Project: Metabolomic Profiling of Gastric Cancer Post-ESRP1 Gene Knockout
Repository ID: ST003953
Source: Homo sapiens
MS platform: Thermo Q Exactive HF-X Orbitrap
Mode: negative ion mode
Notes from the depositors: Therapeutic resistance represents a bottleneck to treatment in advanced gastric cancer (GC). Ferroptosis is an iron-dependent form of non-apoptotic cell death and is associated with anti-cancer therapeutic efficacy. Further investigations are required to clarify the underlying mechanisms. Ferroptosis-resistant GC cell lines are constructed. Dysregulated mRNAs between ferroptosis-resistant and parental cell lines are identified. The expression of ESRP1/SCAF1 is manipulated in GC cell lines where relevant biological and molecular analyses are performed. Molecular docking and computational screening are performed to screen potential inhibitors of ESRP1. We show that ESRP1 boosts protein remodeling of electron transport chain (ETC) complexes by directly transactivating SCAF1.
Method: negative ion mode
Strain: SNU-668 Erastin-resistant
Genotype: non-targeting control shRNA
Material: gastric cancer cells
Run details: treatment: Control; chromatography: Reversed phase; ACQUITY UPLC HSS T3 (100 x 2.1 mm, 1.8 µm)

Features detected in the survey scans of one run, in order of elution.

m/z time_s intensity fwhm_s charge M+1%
261.860 352 1.6e6 8 - -
270.892 352 1.1e6 8 - -
429.242 352 1.1e6 3 - -
307.940 352 9.1e5 10 - -
222.814 352 7.9e5 10 - -
194.956 352 7.5e5 36 - -
263.105 352 6.7e5 2 - -
96.927 352 5.4e5 32 - -
182.883 352 5.3e5 3 - -
284.767 352 4.8e5 6 - -
254.838 352 4.6e5 12 - -
159.102 352 4.4e5 2 - -
140.887 352 3.0e5 30 - -
173.081 352 2.8e5 8 - -
152.972 352 1.1e6 16 - -
201.113 352 1.0e6 4 - -
94.930 352 7.9e5 10 - -
253.828 352 4.9e5 6 - -
195.860 352 4.0e5 9 - -
286.881 352 4.0e5 7 - -
297.911 352 3.9e5 7 - -
182.896 352 3.9e5 6 - -
117.018 352 3.6e5 7 - -
139.921 353 3.5e6 70 - -
259.862 353 1.4e6 7 - -
224.812 353 1.3e6 10 - -
298.907 353 7.6e5 8 - -
256.835 353 6.7e5 13 - -
209.094 353 6.1e5 14 - -
237.838 353 5.1e5 8 - -
116.034 353 5.0e5 20 - -
282.770 353 4.1e5 7 - -
292.799 353 3.5e5 11 - -
294.796 353 3.1e5 11 - -
306.939 353 3.2e6 38 - -
206.908 353 2.0e6 15 - -
208.905 353 1.6e6 11 1 13
218.934 353 1.2e6 54 - -
226.809 353 1.1e6 9 1 24
160.880 353 8.8e5 13 - -
263.857 353 7.7e5 8 - -
288.879 353 5.5e5 6 - -
228.160 353 5.5e5 2 - -
225.812 353 4.4e5 8 - -
258.832 353 3.9e5 11 - -
144.066 353 3.8e5 25 - -
249.834 353 3.7e5 7 - -
262.860 353 3.4e5 7 - -
251.831 354 7.1e5 6 - -
349.197 354 6.3e5 2 - -
367.158 354 3.7e5 6 - -
392.211 354 3.5e5 8 - -
89.008 354 3.3e5 53 - -
296.910 354 1.3e6 8 - -
308.936 354 1.0e6 9 - -
266.864 354 3.7e5 16 - -
180.899 355 6.1e5 21 - -
355.206 355 5.9e5 2 - -
357.061 355 4.2e5 2 - -
243.956 355 4.2e5 15 - -
264.867 355 4.1e5 14 - -
171.102 355 3.9e5 8 - -
181.973 355 3.5e5 2 - -
164.875 355 3.4e5 14 - -
319.926 355 2.8e5 3 - -
547.324 355 2.8e5 2 - -
159.905 355 3.7e6 17 - -
269.085 355 1.6e6 2 - -
233.927 355 5.9e5 16 - -
87.008 355 5.7e5 23 - -
207.909 355 2.8e5 8 - -
156.911 356 2.7e6 17 - -
161.875 356 6.0e5 15 - -
198.876 356 5.3e5 5 - -
197.818 356 3.3e5 5 - -
162.878 356 9.0e5 18 - -
215.128 356 6.8e5 2 - -
369.228 356 4.0e5 9 - -
76.133 356 3.7e5 5 - -
371.244 356 3.0e5 5 - -
385.168 356 2.9e5 13 - -
242.176 357 3.3e6 2 1 15
209.958 357 8.2e5 7 - -
667.189 357 6.3e5 4 1 50
159.102 357 4.9e5 3 - -
305.082 357 4.8e5 2 - -
357.221 357 4.3e5 2 - -
209.964 357 4.2e5 5 - -
235.924 357 3.8e5 12 - -
248.803 357 3.7e5 13 - -
136.909 357 3.1e5 20 - -
311.974 357 3.0e5 15 - -
208.836 357 2.8e5 3 - -
707.178 357 1.8e6 4 1 42
162.799 357 8.4e5 30 - -
370.177 357 4.4e5 5 - -
227.128 357 3.9e5 6 - -
92.910 357 3.2e5 8 - -
229.134 357 3.1e5 3 - -
456.003 358 1.1e6 3 1 35
